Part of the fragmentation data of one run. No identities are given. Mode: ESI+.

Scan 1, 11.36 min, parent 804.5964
**Tall [over 30%]** 804.5956
**Short [up to 10%]** 529.3105	184.0766	548.4004	121.1000	239.1496	273.1103	623.4885	86.0969	703.5240	376.3188	570.4359	85.0997	364.2373	297.1759	256.1371	438.2334	207.1372	494.3073	175.1076	509.2116	226.2436	608.4055	431.3704	703.5512	189.1598

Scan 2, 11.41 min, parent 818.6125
**Tall [over 30%]** 818.6122
**Short [up to 10%]** 127.0773	390.3349	513.3525	383.2211

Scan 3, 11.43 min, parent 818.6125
**Tall [over 30%]** 818.6127
**Short [up to 10%]** 285.0777	292.1855

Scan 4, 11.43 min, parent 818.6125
**Tall [over 30%]** 818.6110	390.3335
**Medium [10 to 30%]** 185.0422	494.3100	95.0111	113.0209	622.4309	112.0132
**Short [up to 10%]** 391.3394	96.0174	460.3761	167.0308	138.0879	414.1727	86.0976	52.9994	495.3116	197.1286	244.0754	321.3094	157.0469	136.0736	203.0506	208.0946	317.1401	408.3472	623.4344	657.5619	180.0884	656.5539	269.1523	583.3658	376.3174	139.0333	298.1226	608.5312

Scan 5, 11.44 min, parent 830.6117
**Tall [over 30%]** 830.6104
**Short [up to 10%]** 152.0449	741.5392	169.1202	795.5384	668.5645	351.2419

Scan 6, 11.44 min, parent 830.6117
**Tall [over 30%]** 830.6104
**Medium [10 to 30%]** 113.0942
**Short [up to 10%]** 135.1163	237.1640	485.3019	193.0988	185.0767	446.2688	282.1931	165.0909	123.1178	285.1841	739.4899	202.0441	404.3546	617.4542	153.1108	436.2685	203.1437	149.0958	554.2100	651.5703	385.2099	740.4909

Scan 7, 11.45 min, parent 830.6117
**Tall [over 30%]** 830.6125
**Short [up to 10%]** 184.0726	121.1021	725.5139	271.1458	263.1283	285.1585	772.4308	181.1201	532.3676	577.3641	774.5453	828.0291	739.5348	545.3317	696.5174

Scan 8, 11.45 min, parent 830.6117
**Tall [over 30%]** 830.6118
**Short [up to 10%]** 121.0642	203.1407	184.0721	83.0867	645.5175	232.1247	704.4573	181.1192	404.3463	577.3699	297.1809	285.1842	493.3480	405.3474	157.1011	221.1907	209.0967	660.1135	787.5172	634.4409	83.0097	441.3096	698.4747

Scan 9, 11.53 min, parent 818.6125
**Tall [over 30%]** 818.6134
**Short [up to 10%]** 390.3343	494.3081	495.3141	638.5462	391.3385	800.6254	113.0207	126.0276	622.4241

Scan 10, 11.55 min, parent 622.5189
**Tall [over 30%]** 622.5241	457.3174
**Medium [10 to 30%]** 311.2923	119.0462	507.3302	317.1265
**Short [up to 10%]** 489.2444	458.3486	340.3617	358.3661

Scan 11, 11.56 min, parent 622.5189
**Tall [over 30%]** 57.0713	251.1082	85.1001	70.0717	311.2913
**Medium [10 to 30%]** 103.0929	341.3638	71.0866	340.3585	110.1024	74.0604	81.0711	312.3226	124.0827
**Short [up to 10%]** 88.0743	379.1922	95.0867	60.0462	358.3650	341.0638

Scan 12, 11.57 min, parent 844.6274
**Tall [over 30%]** 844.6273
**Short [up to 10%]** 778.4927	753.5095	138.0967	213.1646	415.2648	652.4930	361.2166	151.1511	534.1716	757.4912	595.3931

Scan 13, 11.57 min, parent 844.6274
**Tall [over 30%]** 844.6275
**Medium [10 to 30%]** 617.3638	343.2069	517.3456	237.1115	151.0852	255.0388	97.0645
**Short [up to 10%]** 165.0921	643.4442	387.2315	398.2579	619.3706	819.6517	593.4490	351.1856	173.1323	802.5480	544.3727	571.4719	787.5264	255.2113	741.4919	350.2172	827.6140	618.3663	525.3023	277.1913	788.5156	625.4226	831.5927	428.2674	799.5107	682.5135	365.2504	371.2284

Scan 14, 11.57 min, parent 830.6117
**Tall [over 30%]** 830.6130
**Medium [10 to 30%]** 291.1733
**Short [up to 10%]** 181.1237	813.5763	633.4606	738.5042	221.1597	565.2113	298.1906	756.5562	479.3394	404.3476	509.2823	675.4900	595.3846	577.3608	297.1630

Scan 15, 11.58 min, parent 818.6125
**Tall [over 30%]** 818.6132
**Short [up to 10%]** 126.0276	801.6036	641.4368	564.4256	155.0866	363.1914

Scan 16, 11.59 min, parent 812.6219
**Tall [over 30%]** 812.6181
**Short [up to 10%]** 811.0491	263.1775	123.0800	144.0748	273.1797	184.0730	333.2213	213.1665	703.4617	568.4197	404.3090	611.4664	502.1945

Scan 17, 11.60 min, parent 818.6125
**Tall [over 30%]** 818.6126
**Short [up to 10%]** 111.1161	173.1185	729.4964	197.1287	291.1963	751.3769	717.2151	386.1428

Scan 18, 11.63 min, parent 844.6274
**Tall [over 30%]** 844.6273
**Short [up to 10%]** 164.1204	155.1039	722.5195	247.1527	161.0984	802.5420	612.4438	708.3546	829.6005	387.2856	493.3102	711.0566	779.5237	306.1734	788.5150	227.1403	647.4621	493.3792	826.5941	784.9090	562.3714

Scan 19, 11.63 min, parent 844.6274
**Tall [over 30%]** 844.6269
**Medium [10 to 30%]** 669.4991
**Short [up to 10%]** 184.0714	163.1154	191.1400	199.1489	415.2582	95.0861	147.0156	513.4069	147.0843	385.2324	416.3504	619.3802	788.5392	348.2097	211.1464	486.3907	260.1537	146.9780	664.5593	173.1357	343.1983	713.5654	135.0802	507.2808	144.0932	642.5453	549.4240	787.5195	577.3752	753.5080	829.5507	788.5728	802.6039	339.1899

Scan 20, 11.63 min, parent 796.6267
**Tall [over 30%]** 796.6245
**Short [up to 10%]** 704.0982	769.4345	781.6298	184.0758	794.7521	369.2155	765.9617

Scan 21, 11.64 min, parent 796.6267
**Tall [over 30%]** 796.6285
**Short [up to 10%]** 634.5725	532.2640	730.5859	244.9907	429.2969	613.3768	692.4513	591.5291	311.2348	584.4128	601.4485	544.4317	645.4642	736.5322

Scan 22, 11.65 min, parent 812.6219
**Tall [over 30%]** 812.6150	484.3159	146.9815	96.0180	358.2265	502.3344	502.2899	110.1026	67.0534
**Medium [10 to 30%]** 389.3620	349.1909	261.1277	247.1521	458.4081	244.0753	530.3323	355.2545	474.3026	169.1217
**Short [up to 10%]** 86.0932	620.4529	709.1964	227.1799	543.3919

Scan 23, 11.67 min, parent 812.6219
**Tall [over 30%]** 812.6214
**Short [up to 10%]** 91.0539	757.4640	593.3345	227.2028	633.5220	355.2067	458.3188

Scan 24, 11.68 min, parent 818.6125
**Tall [over 30%]** 818.6119
**Short [up to 10%]** 488.3067	494.3064	459.3820	171.1167	273.1637	233.1473	218.1980	223.2048	487.3165	762.5806	536.3591	655.5413	400.2420	803.1187	390.3258	323.2298	764.5305	635.4390	459.3377

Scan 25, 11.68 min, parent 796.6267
**Tall [over 30%]** 796.6285
**Short [up to 10%]** 184.0712	616.5562	635.5709	459.2946	679.3769	793.9492

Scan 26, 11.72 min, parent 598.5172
**Tall [over 30%]** 598.5153	91.0537
**Medium [10 to 30%]** 257.2233	111.0576	125.0590	108.0413	207.1584	159.1154	311.2313
**Short [up to 10%]** 358.2725	403.3351	108.0288	376.2800	310.2735	241.1577	553.3923	333.2965	121.0603	267.2859	395.3700	120.0416	257.2598

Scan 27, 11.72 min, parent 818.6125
**Tall [over 30%]** 818.6136
**Short [up to 10%]** 391.2642	181.1239	67.0532	159.0803	287.2013	437.2977	197.1310	656.5657	748.5408	109.1022	155.1064	71.0511	748.5687	236.1150	732.4619	299.2004	447.3440	225.1322	365.2464	592.3826	728.5286	377.2533

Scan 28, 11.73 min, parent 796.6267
**Tall [over 30%]** 796.6271
**Short [up to 10%]** 157.1005	781.7095	269.0436	209.1523	418.2305	466.1619	780.5527	663.3221	125.0975	781.4854	617.4580	616.5709

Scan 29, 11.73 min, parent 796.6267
**Tall [over 30%]** 796.6272
**Short [up to 10%]** 57.0710	615.4687	634.5708	146.9814	794.6730	237.2237	254.1613	516.3513	765.6072	721.5525	635.5795	481.2845	779.6210	290.8951	617.5758	711.4191	617.4617

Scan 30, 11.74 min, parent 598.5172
**Tall [over 30%]** 598.5170
**Short [up to 10%]** 89.0590	120.0420	313.2083	73.0641

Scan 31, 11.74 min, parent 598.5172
**Tall [over 30%]** 598.5156
**Medium [10 to 30%]** 199.1460	109.0989	120.0425
**Short [up to 10%]** 514.4714	235.1966	135.0785	581.5086	306.2805	479.2320	580.4985	198.1391	304.2295	403.3442	487.7896	317.2118	250.1407	69.0676	300.1960	242.0543	343.2795	55.0544	69.0818	243.1747

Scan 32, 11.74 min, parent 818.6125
**Tall [over 30%]** 818.6105
**Short [up to 10%]** 217.1558	91.0533	126.0273	509.3024	125.0585	390.3428	459.3786	749.4853	713.4974	317.1916	602.3970	737.4932	223.1091	577.3651	594.2128	101.0778	207.1200	651.4401	97.0630	728.5862

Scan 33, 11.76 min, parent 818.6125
**Tall [over 30%]** 818.6116
**Short [up to 10%]** 107.0866	71.0490	181.1240	253.1588	665.4918	193.1094	503.3436	72.0891	133.1016	183.1162	804.9832	472.2831	759.4743	803.5842	628.8631	729.5045	583.4899	713.5153	577.3609	548.3703	267.1363	715.5389	553.3275	786.5057	766.5613	612.4881

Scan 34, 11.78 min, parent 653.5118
**Tall [over 30%]** 653.5107
**Short [up to 10%]** 109.0986	609.5069	136.0828	343.2154	219.1363	535.4979

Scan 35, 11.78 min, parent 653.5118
**Tall [over 30%]** 175.0987	57.0695	163.0721	70.0716	133.0993	73.0301
**Short [up to 10%]** 247.1903

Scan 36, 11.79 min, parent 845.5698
**Tall [over 30%]** 845.5680
**Short [up to 10%]** 405.2088	219.1379	753.4983	828.5974	235.1676	828.4685	221.1547	755.5157	509.3328	207.1167	774.5549	779.5427	477.2790	617.3541	830.5609

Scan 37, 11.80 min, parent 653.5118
**Tall [over 30%]** 653.5139
**Short [up to 10%]** 325.2878	212.1544	556.5193	371.2481	229.1950

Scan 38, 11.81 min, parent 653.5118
**Tall [over 30%]** 653.5092
**Medium [10 to 30%]** 67.0535
**Short [up to 10%]** 617.4771	301.1547	384.2556	206.1647	446.3807	256.0480	413.2428

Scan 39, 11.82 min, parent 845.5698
**Tall [over 30%]** 845.5693
**Short [up to 10%]** 155.1049	398.2583	483.3517	437.3030	197.0944	753.5375	375.2346	745.5018	754.5001	177.0904	207.1366	747.5222	507.3173	539.3984	429.2781	616.3500

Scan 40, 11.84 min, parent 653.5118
**Tall [over 30%]** 653.5134
**Short [up to 10%]** 275.1759	567.4248	618.4838	317.2671	607.4282	651.6767	382.0941

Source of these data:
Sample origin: Tunicata
Instrument: 6545 Q-TOF LC/MS
Preparation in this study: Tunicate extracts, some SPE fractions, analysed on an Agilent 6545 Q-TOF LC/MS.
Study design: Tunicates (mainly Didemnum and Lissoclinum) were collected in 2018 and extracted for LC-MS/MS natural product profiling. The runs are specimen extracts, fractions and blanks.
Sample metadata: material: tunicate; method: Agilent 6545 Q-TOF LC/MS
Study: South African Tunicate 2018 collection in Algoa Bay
